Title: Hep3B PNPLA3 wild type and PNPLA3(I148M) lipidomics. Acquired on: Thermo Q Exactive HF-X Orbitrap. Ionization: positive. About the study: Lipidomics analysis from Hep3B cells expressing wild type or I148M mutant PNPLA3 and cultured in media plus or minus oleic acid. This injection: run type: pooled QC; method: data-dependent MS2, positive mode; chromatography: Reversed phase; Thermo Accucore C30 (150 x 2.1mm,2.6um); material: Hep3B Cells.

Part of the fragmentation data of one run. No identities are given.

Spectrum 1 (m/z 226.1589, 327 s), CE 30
(87.0445 138)
(87.8963 112)
(110.1434 109)
(117.9799 295)
(132.9671 107)
(139.9879 131)
(140.9953 129)
(142.9833 115)
(161.9695 535)
(217.8360 144)
(226.1587 1000)

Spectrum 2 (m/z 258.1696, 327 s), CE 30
(66.0743 930)
(80.9138 942)
(134.9317 1000)
(205.7865 964)
(246.0800 883)

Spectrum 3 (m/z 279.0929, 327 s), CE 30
(120.0693 72)
(149.0230 101)
(219.0560 103)
(279.0929 1000)

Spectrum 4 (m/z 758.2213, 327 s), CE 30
(62.9214 300)
(70.9091 361)
(89.0016 251)
(214.9462 1000)
(337.3857 338)
(350.3614 325)
(544.6349 325)
(547.1212 382)
(568.7264 370)

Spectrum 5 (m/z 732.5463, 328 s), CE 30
(83.0769 442)
(89.0601 1000)
(97.0448 515)
(108.0922 463)
(113.8450 530)
(133.0860 605)
(196.2482 479)
(266.8332 484)
(384.3252 844)
(414.0523 597)
(487.4362 586)
(692.5364 521)

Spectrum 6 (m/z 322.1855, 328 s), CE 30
(88.9662 703)
(171.1377 697)
(176.1815 743)
(230.2326 710)
(233.9479 695)
(247.8029 631)
(262.2709 700)
(302.7856 1000)

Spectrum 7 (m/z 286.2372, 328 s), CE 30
(147.8516 815)
(154.9017 878)
(178.1094 956)
(217.2417 1000)
(229.0673 885)
(229.8677 883)
(252.9002 782)

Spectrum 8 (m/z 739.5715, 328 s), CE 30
(62.0221 846)
(127.0672 582)
(135.8505 615)
(243.7953 673)
(302.7973 1000)
(340.1003 633)
(397.8384 635)
(424.9836 672)
(438.1783 657)
(597.3803 655)
(626.6901 663)
(739.5800 735)

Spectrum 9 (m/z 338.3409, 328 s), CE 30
(55.3261 250)
(65.6413 257)
(71.1139 277)
(92.5738 211)
(92.6542 209)
(96.8463 225)
(97.3718 242)
(183.6176 208)
(214.5514 1000)
(249.3322 240)
(297.4877 337)
(302.7936 322)
(306.8178 257)
(323.2989 268)

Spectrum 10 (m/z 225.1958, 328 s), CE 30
(60.9172 201)
(60.9825 193)
(61.9867 250)
(100.1123 313)
(109.1082 189)
(225.1954 1000)

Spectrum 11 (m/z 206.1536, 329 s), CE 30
(57.0234 64)
(62.0611 87)
(109.0865 77)
(143.1230 62)
(174.0179 63)
(188.1069 80)
(206.1536 1000)

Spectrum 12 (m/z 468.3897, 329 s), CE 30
(61.9941 301)
(75.9524 261)
(87.0486 261)
(89.0601 484)
(133.0856 291)
(187.9692 281)
(214.0461 527)
(214.0584 1000)
(302.7960 472)
(456.3761 295)

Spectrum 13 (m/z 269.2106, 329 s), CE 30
(50.9217 216)
(62.0060 330)
(213.2133 1000)
(213.2261 517)

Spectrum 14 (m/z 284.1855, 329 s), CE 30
(129.8782 887)
(150.9691 809)
(213.1994 922)
(233.9166 1000)
(279.3355 1000)

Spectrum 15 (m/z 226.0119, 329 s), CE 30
(61.9943 344)
(92.0619 234)
(114.9565 402)
(117.9797 510)
(143.9589 301)
(161.9696 1000)
(184.9857 285)
(214.0031 660)
(214.0157 564)

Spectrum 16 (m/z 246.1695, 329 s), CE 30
(61.9822 375)
(106.0549 314)
(120.0230 290)
(215.1387 1000)
(242.2459 375)

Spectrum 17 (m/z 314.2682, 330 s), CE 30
(57.9492 275)
(62.9161 300)
(186.9319 252)
(280.7945 255)
(296.8117 288)
(302.7863 1000)
(302.8039 278)

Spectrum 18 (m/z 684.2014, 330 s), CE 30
(117.0701 438)
(132.8569 362)
(154.1758 393)
(212.0331 410)
(302.7941 599)
(359.0266 487)
(384.3245 786)
(385.3285 1000)
(431.3191 445)
(448.2629 402)
(469.7858 440)
(508.6035 422)
(603.1114 422)

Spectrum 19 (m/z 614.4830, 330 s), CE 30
(59.9330 146)
(89.0601 1000)
(95.1089 153)
(97.0627 166)
(133.0857 736)
(168.1883 161)
(280.2592 192)
(302.7972 466)
(316.8476 170)
(351.3271 170)
(383.9834 175)
(583.7596 233)

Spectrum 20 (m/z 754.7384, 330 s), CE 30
(60.0263 270)
(74.0970 590)
(82.9140 287)
(100.0897 278)
(100.1226 271)
(107.9146 319)
(113.1426 340)
(211.8526 285)
(215.0725 1000)
(227.9560 278)
(381.3836 685)
(403.8490 300)
(468.3783 321)
(486.6736 312)

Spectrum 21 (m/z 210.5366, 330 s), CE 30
(77.0082 733)
(83.0761 713)
(87.0444 1000)
(105.0343 884)
(107.0704 748)
(113.1306 806)
(120.1056 674)

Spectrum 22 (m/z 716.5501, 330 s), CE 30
(56.9421 369)
(62.0146 408)
(89.0600 1000)
(185.7733 375)
(219.9415 387)
(302.7996 370)
(426.0193 342)
(473.9209 410)
(506.4717 380)
(532.4265 389)
(543.5431 404)
(548.8712 373)
(662.6052 363)

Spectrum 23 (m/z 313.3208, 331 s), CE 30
(54.0316 313)
(142.1586 863)
(172.1691 688)
(176.8989 292)
(302.7990 1000)
(313.3206 918)

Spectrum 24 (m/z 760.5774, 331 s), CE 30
(89.0600 364)
(133.0856 280)
(142.9260 216)
(165.9057 181)
(175.1216 196)
(214.8674 338)
(214.8796 356)
(239.7407 210)
(276.6976 195)
(277.7807 178)
(302.7858 253)
(331.8426 199)
(345.7102 219)
(346.8024 281)
(384.3260 1000)
(401.3531 393)
(403.0087 236)
(478.3243 224)
(581.0289 207)
(705.7654 229)

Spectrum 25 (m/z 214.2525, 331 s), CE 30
(61.9942 153)
(120.0803 112)
(125.9893 112)
(174.9065 103)
(191.0239 1000)
(214.2525 907)

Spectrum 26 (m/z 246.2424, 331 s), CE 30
(77.0637 108)
(84.9600 130)
(164.2002 91)
(169.0855 130)
(187.0960 118)
(194.1825 97)
(197.9252 95)
(246.2422 1000)

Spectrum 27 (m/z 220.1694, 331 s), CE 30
(62.0563 126)
(64.9473 96)
(95.0979 96)
(123.9996 86)
(161.9477 91)
(198.0191 97)
(220.1692 1000)

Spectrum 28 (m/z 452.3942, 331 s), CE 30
(89.0600 1000)
(94.8906 684)
(108.0006 747)
(138.9159 630)
(178.2234 707)
(302.7838 819)
(302.8003 958)
(379.8199 675)

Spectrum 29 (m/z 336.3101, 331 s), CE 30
(131.9541 967)
(151.0956 1000)
(183.2049 970)
(198.1286 920)

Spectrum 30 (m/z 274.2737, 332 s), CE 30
(60.5890 20)
(62.5452 21)
(69.3914 25)
(89.6289 25)
(89.7419 22)
(89.8574 23)
(97.5880 23)
(115.2326 22)
(165.4056 25)
(186.2723 22)
(210.4111 26)
(210.8306 73)
(210.8422 260)
(261.6113 22)
(262.5020 25)
(264.6847 22)
(270.6527 20)
(274.2734 1000)

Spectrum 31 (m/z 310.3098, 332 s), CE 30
(59.9034 675)
(68.9335 590)
(99.8795 646)
(114.9442 544)
(180.8598 685)
(212.7638 642)
(258.8172 651)
(261.0306 704)
(277.9401 650)
(302.7967 1000)
(310.3102 845)

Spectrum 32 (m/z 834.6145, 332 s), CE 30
(100.0081 840)
(155.1352 995)
(349.9278 934)
(526.3068 999)
(536.8083 1000)

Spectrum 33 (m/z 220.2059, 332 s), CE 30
(67.0012 87)
(75.9148 103)
(202.1219 104)
(220.2058 1000)

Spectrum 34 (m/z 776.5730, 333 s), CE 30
(74.0970 774)
(85.1170 378)
(87.0821 385)
(89.0602 811)
(89.0812 426)
(122.1227 410)
(210.2591 414)
(287.9621 505)
(302.7910 1000)
(491.0060 524)
(517.0887 439)
(528.8813 491)
(577.5735 473)
(758.3577 512)

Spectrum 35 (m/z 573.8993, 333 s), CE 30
(137.0350 293)
(145.1095 281)
(248.2490 311)
(255.7529 295)
(276.3063 333)
(287.2229 461)
(302.7882 1000)
(393.3736 309)
(426.7966 490)
(487.2233 373)
(498.0771 330)
(504.8677 300)
(534.1718 315)

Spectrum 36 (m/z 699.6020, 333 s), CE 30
(52.9361 504)
(68.0711 387)
(83.8679 438)
(115.9492 405)
(137.9016 424)
(140.0787 576)
(165.9778 421)
(178.8841 422)
(181.9181 378)
(214.9892 876)
(215.0010 1000)
(254.1659 445)
(272.0297 459)
(336.1412 436)
(628.2455 457)

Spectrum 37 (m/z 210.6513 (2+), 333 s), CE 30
(57.2395 356)
(58.0711 342)
(105.0335 538)
(128.0191 762)
(130.0457 357)
(149.0592 954)
(214.6490 431)
(214.6608 1000)
(251.8802 352)
(257.6052 373)
(394.9850 407)

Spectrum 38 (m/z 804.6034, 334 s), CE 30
(87.9427 336)
(103.0665 410)
(125.1222 327)
(125.9081 336)
(179.0304 365)
(211.1277 361)
(214.0861 352)
(215.2747 1000)
(264.9993 382)
(302.7907 382)
(356.3199 433)
(732.6312 354)

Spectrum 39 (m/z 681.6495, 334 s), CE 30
(100.1122 235)
(122.0965 35)
(163.8819 31)
(229.8307 32)
(253.0862 31)
(302.7960 110)
(364.3568 275)
(381.3829 1000)
(388.6992 38)
(418.7128 32)
(450.2503 31)
(507.1528 32)
(551.9730 36)
(586.9294 39)
(645.6268 345)

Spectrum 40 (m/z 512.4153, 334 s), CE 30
(58.0719 204)
(62.0362 375)
(89.0601 498)
(97.0128 196)
(105.9854 193)
(133.0857 501)
(197.7668 185)
(211.8566 1000)
(211.8691 519)
(302.7922 488)
(311.8800 206)
(351.4269 207)
(432.5167 204)

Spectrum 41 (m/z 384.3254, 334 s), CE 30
(97.8839 820)
(139.8204 819)
(205.7906 828)
(222.9385 1000)
(307.1559 901)

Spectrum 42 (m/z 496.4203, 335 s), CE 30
(89.0599 1000)
(133.0859 470)
(140.9396 434)
(154.9885 382)
(215.0378 705)
(215.0496 836)
(279.9857 344)
(302.7932 393)

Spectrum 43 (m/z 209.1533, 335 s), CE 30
(75.0884 284)
(82.0556 328)
(84.9601 541)
(111.9739 317)
(122.1003 332)
(149.0233 482)
(173.0053 343)
(205.9167 406)
(209.1530 1000)

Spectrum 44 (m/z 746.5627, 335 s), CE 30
(65.8987 33)
(89.0601 84)
(105.0702 45)
(107.0048 34)
(117.0699 35)
(133.0857 78)
(225.1928 36)
(264.2060 35)
(297.2199 37)
(302.7953 88)
(346.8415 36)
(355.2986 153)
(367.2976 68)
(384.3251 1000)
(384.3528 54)
(401.3520 274)
(457.2510 38)
(736.0455 45)
(741.9826 41)

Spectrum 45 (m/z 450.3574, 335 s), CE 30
(56.0208 531)
(60.0814 1000)
(72.9506 547)
(101.9921 463)
(117.1448 482)
(124.0672 550)
(134.0870 519)
(197.1722 504)
(202.8031 497)
(221.1198 489)
(236.7273 494)
(238.2263 470)
(270.9571 500)
(287.8880 524)
(385.1148 600)

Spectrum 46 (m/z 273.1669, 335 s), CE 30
(78.9731 193)
(255.1725 269)
(273.1667 1000)

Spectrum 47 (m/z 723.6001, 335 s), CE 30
(62.9404 97)
(73.9165 93)
(89.0454 101)
(138.1141 96)
(230.8909 91)
(233.9719 98)
(245.2245 94)
(302.7894 478)
(375.2597 104)
(384.1042 98)
(413.3907 105)
(504.1682 142)
(611.9815 107)
(702.0664 117)
(723.5998 1000)

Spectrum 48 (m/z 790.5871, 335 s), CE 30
(56.0493 349)
(89.0601 1000)
(295.1972 371)
(309.8974 435)
(583.6550 371)
(703.5940 430)

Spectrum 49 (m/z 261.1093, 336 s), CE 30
(62.0113 363)
(65.9278 363)
(215.8649 450)
(231.2568 343)
(250.3165 315)
(261.1101 1000)

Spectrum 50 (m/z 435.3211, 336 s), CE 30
(61.9921 483)
(165.0567 349)
(214.1738 606)
(214.1856 1000)
(310.2315 372)
(314.8278 400)
(340.0792 446)
(399.4009 526)

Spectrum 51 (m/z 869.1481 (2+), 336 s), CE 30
(123.1125 315)
(141.1686 272)
(155.5595 296)
(202.6297 305)
(214.6569 1000)
(223.3219 295)
(251.1615 321)
(346.4164 317)
(475.5496 347)
(1042.7510 335)
(1287.7759 341)

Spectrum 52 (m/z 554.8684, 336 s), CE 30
(71.9340 199)
(141.9190 170)
(192.9834 204)
(211.2542 704)
(211.2671 1000)
(286.0356 154)
(289.7387 179)
(291.8623 167)
(302.7894 327)
(426.7982 211)

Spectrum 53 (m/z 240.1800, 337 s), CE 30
(73.0288 487)
(74.0208 348)
(81.0707 298)
(89.0599 1000)
(195.1222 932)
(217.0390 802)

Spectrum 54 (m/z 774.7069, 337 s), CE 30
(62.0717 122)
(71.9751 99)
(73.9269 78)
(74.0969 692)
(210.9525 1000)
(248.2220 88)
(284.7694 95)
(302.7910 335)
(384.3264 125)

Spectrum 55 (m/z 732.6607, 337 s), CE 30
(59.0370 314)
(66.0784 314)
(89.0601 498)
(269.0018 293)
(277.8845 323)
(302.7998 1000)
(384.3246 523)
(388.1110 321)
(398.2690 321)
(539.7911 316)
(642.6879 361)
(702.0339 474)

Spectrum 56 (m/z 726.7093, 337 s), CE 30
(66.0608 427)
(72.0741 432)
(76.0015 519)
(101.0578 448)
(225.7715 463)
(302.7879 1000)
(381.3832 764)
(645.7469 473)

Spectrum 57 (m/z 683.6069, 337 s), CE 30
(57.9797 134)
(64.9296 136)
(98.0155 167)
(131.9693 136)
(290.9726 153)
(302.7896 193)
(355.2998 214)
(380.3436 165)
(384.3252 1000)
(618.7332 161)
(645.5977 161)
(647.6363 155)

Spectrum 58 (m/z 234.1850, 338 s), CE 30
(73.0288 162)
(85.8969 83)
(98.9435 88)
(133.8981 78)
(215.9917 85)
(234.1849 1000)

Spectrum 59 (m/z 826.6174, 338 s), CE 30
(78.9126 596)
(82.9674 585)
(175.0615 613)
(302.7852 1000)
(421.9200 627)
(687.6795 593)

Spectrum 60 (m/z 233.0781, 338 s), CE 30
(54.1917 336)
(54.2558 317)
(61.5218 326)
(63.7507 373)
(68.3764 335)
(73.2229 360)
(75.2792 410)
(79.4462 354)
(87.5888 441)
(93.3544 336)
(116.6820 331)
(135.1170 485)
(138.3225 346)
(148.4674 357)
(177.5379 398)
(184.0822 342)
(213.3055 1000)
(213.3174 692)
(233.0796 570)

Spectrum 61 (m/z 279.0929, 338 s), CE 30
(71.0863 71)
(83.0827 60)
(113.1299 57)
(120.0900 54)
(123.9575 69)
(149.0229 769)
(190.0479 58)
(279.0928 1000)

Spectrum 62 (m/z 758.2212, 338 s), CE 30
(53.9595 230)
(77.9872 268)
(179.1152 289)
(234.0475 243)
(266.2091 257)
(302.7980 1000)
(456.4857 316)
(493.1169 305)
(702.3841 542)

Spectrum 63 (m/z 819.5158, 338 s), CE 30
(62.0834 140)
(117.0320 101)
(127.9027 92)
(201.8805 98)
(210.7735 1000)
(210.7859 180)
(290.2529 104)
(295.1181 95)
(302.7837 181)
(302.8003 132)
(330.6805 105)
(552.2737 122)
